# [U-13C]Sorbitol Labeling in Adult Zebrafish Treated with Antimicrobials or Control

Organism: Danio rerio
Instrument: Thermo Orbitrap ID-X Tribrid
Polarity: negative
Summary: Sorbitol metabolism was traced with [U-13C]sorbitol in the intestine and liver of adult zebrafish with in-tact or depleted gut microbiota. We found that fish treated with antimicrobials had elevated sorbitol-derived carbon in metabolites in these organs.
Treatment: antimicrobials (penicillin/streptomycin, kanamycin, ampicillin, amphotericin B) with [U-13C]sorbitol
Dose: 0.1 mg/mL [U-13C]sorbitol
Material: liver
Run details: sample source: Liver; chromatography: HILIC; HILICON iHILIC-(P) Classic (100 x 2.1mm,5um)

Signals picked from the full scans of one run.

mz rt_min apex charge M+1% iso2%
812.588 1.33 3.4e3 - - -
790.539 1.34 8.1e4 1 47 11
838.560 1.34 6.0e4 1 50 -
326.143 1.34 3.3e4 1 20 -
842.591 1.34 2.5e4 1 51 -
892.606 1.34 2.0e4 1 59 19
862.558 1.34 1.9e4 1 49 -
293.164 1.34 1.7e4 - - -
850.597 1.34 1.7e4 1 38 -
844.607 1.34 1.4e4 1 61 -
738.508 1.34 1.1e4 1 56 -
307.155 1.34 8.5e3 - - -
422.201 1.34 8.5e3 - - -
233.154 1.34 8.2e3 - - -
837.547 1.34 8.0e3 - - -
774.544 1.34 7.1e3 - - -
386.201 1.34 6.5e3 - - -
773.533 1.34 6.5e3 - - -
267.196 1.34 6.0e3 - - -
278.184 1.34 5.2e3 - - -
577.375 1.34 4.6e3 - - -
850.560 1.34 4.1e3 - - -
304.159 1.34 3.9e3 - - -
746.513 1.35 1.8e4 1 54 -
786.508 1.35 1.7e4 1 56 -
398.201 1.35 1.5e4 1 25 -
907.534 1.35 1.3e4 - - -
472.274 1.35 9.8e3 - - -
313.148 1.35 7.3e3 - - -
792.577 1.35 6.3e3 - - -
772.529 1.35 6.0e3 - - -
400.215 1.35 4.1e3 - - -
402.323 1.35 3.5e3 - - -
834.529 1.36 7.2e4 1 50 -
310.174 1.36 2.3e4 - - -
788.524 1.36 2.3e4 1 49 -
376.216 1.36 1.7e4 1 32 -
555.273 1.36 1.6e4 1 30 -
742.539 1.36 1.2e4 1 61 -
776.524 1.36 9.1e3 1 64 -
858.522 1.36 8.8e3 - - -
622.404 1.36 5.6e3 - - -
895.534 1.36 5.3e3 - - -
121.040 1.36 5.1e3 - - -
832.514 1.36 4.8e3 - - -
848.544 1.36 4.7e3 - - -
433.209 1.36 4.4e3 - - -
815.564 1.36 4.3e3 - - -
388.216 1.36 3.8e3 - - -
899.565 1.36 3.7e3 - - -
290.143 1.36 3.7e3 - - -
525.290 1.36 3.2e3 - - -
885.549 1.37 6.9e4 1 58 21
883.534 1.37 5.7e4 1 53 -
909.549 1.37 3.7e4 1 61 30
881.518 1.37 3.2e4 1 48 -
220.146 1.37 2.5e4 1 14 -
736.492 1.37 2.2e4 1 43 -
400.180 1.37 1.4e4 - - -
766.539 1.37 1.2e4 1 46 -
860.538 1.37 7.3e3 - - -
820.598 1.37 5.9e3 - - -
810.528 1.37 4.8e3 - - -
388.307 1.37 4.0e3 - - -
297.170 1.37 1.9e4 - - -
73.294 1.37 9.0e3 - - -
792.547 1.37 8.8e3 - - -
908.538 1.37 8.4e3 - - -
470.222 1.37 6.1e3 - - -
255.196 1.37 5.0e3 - - -
375.179 1.37 4.2e3 - - -
157.123 1.38 8.9e4 - - -
806.498 1.38 4.0e4 1 47 25
329.152 1.38 3.3e4 1 20 41
374.200 1.38 2.0e4 1 28 -
861.549 1.38 1.9e4 - - -
587.359 1.38 1.8e4 1 33 -
857.518 1.38 1.7e4 - - -
360.185 1.38 1.6e4 1 33 -
786.529 1.38 1.4e4 1 42 -
635.453 1.38 1.3e4 1 37 -
714.508 1.38 1.3e4 1 58 -
432.206 1.38 1.3e4 - - -
396.185 1.38 1.2e4 1 26 -
855.502 1.38 1.1e4 1 59 -
527.305 1.38 1.1e4 1 34 -
420.242 1.38 1.0e4 - - -
73.295 1.38 9.8e3 - - -
362.201 1.38 8.5e3 - - -
276.127 1.38 7.8e3 - - -
226.181 1.38 7.7e3 - - -
224.165 1.38 7.5e3 - - -
820.513 1.38 7.1e3 - - -
241.180 1.38 6.7e3 - - -
871.534 1.38 5.4e3 - - -
446.258 1.38 5.0e3 - - -
356.172 1.39 7.0e4 - - -
286.202 1.39 6.7e4 1 13 -
440.211 1.39 2.8e4 1 22 -
169.087 1.39 2.0e4 - - -
318.228 1.39 1.9e4 1 27 -
621.401 1.39 1.4e4 - - -
859.533 1.39 1.3e4 - - -
466.227 1.39 1.1e4 - - -
271.227 1.39 1.0e4 - - -
426.196 1.39 9.8e3 - - -
833.518 1.39 9.5e3 - - -
197.154 1.39 7.5e3 - - -
302.143 1.39 7.4e3 - - -
269.139 1.39 7.0e3 - - -
621.437 1.39 6.8e3 - - -
407.169 1.39 6.1e3 - - -
758.498 1.39 5.8e3 1 61 -
528.263 1.39 5.7e3 - - -
444.243 1.39 5.5e3 - - -
394.169 1.39 4.7e3 - - -
448.216 1.39 4.6e3 - - -
239.165 1.39 4.5e3 - - -
125.097 1.39 3.6e3 - - -
211.170 1.39 3.5e3 - - -
442.227 1.40 3.4e4 - - -
300.127 1.40 2.3e4 - - -
372.185 1.40 1.4e4 - - -
313.238 1.40 7.6e3 - - -
529.320 1.40 7.1e3 - - -
299.132 1.40 6.7e3 - - -
483.273 1.40 6.3e3 - - -
364.216 1.40 5.9e3 - - -
278.143 1.40 4.2e3 - - -
505.390 1.40 3.4e3 - - -
370.169 1.40 4.0e4 1 17 -
301.627 1.40 2.6e4 2 36 -
350.201 1.40 6.9e3 - - -
302.106 1.40 5.4e3 - - -
524.278 1.40 5.2e3 - - -
118.993 1.40 4.9e3 - - -
169.050 1.40 4.5e3 - - -
633.437 1.40 4.2e3 - - -
513.289 1.41 6.4e4 1 33 -
96.969 1.41 8.9e3 - - -
227.165 1.41 6.8e3 - - -
228.070 1.41 6.6e3 - - -
836.543 1.41 6.5e3 - - -
331.176 1.41 4.8e3 - - -
231.160 1.41 4.6e3 - - -
207.138 1.41 4.2e3 - - -
251.165 1.41 3.7e3 - - -
346.169 1.42 2.8e4 - - -
348.185 1.42 2.4e4 1 25 -
274.111 1.42 2.1e4 - - -
298.111 1.42 2.0e4 - - -
119.032 1.42 8.2e3 - - -
325.165 1.42 5.9e3 - - -
243.160 1.42 4.1e3 - - -
335.222 1.42 3.7e3 - - -
213.149 1.43 1.4e4 - - -
799.597 1.43 8.0e3 1 68 -
368.131 1.43 7.1e3 - - -
301.130 1.43 4.7e3 - - -
406.227 1.43 4.6e3 - - -
169.098 1.43 4.3e3 - - -
156.001 1.43 4.1e3 - - -
511.273 1.43 8.3e3 - - -
264.127 1.43 6.2e3 - - -
182.990 1.44 8.7e3 - - -
761.582 1.45 2.4e4 1 57 -
499.273 1.45 1.7e4 1 39 -
253.111 1.45 6.2e3 - - -
274.202 1.46 9.6e3 - - -
733.551 1.46 7.4e3 1 70 -
243.196 1.46 6.8e3 - - -
637.396 1.46 5.8e3 - - -
597.308 1.46 4.2e3 - - -
128.828 1.46 4.2e3 - - -
251.150 1.47 2.9e4 - - -
336.185 1.47 9.6e3 - - -
259.154 1.47 8.1e3 - - -
488.232 1.47 5.3e3 - - -
210.077 1.47 4.0e3 - - -
481.236 1.47 4.9e4 1 28 -
169.123 1.47 1.8e4 - - -
229.180 1.47 6.1e3 - - -
207.105 1.47 4.7e3 - - -
381.192 1.48 5.6e4 - - -
501.289 1.48 4.9e4 1 33 -
308.027 1.48 4.0e4 - - -
155.108 1.48 3.9e4 - - -
538.320 1.48 2.1e4 - - -
342.138 1.48 1.9e4 - - -
414.195 1.48 1.7e4 - - -
365.117 1.48 1.6e4 - - -
404.211 1.48 1.6e4 - - -
357.175 1.48 1.3e4 - - -
394.227 1.48 1.2e4 - - -
427.179 1.49 6.0e4 - - -
201.113 1.49 5.9e4 - - -
392.211 1.49 4.7e4 1 19 -
458.222 1.49 4.7e4 1 25 -
437.267 1.49 4.2e4 1 31 -
199.134 1.49 3.7e4 - - -
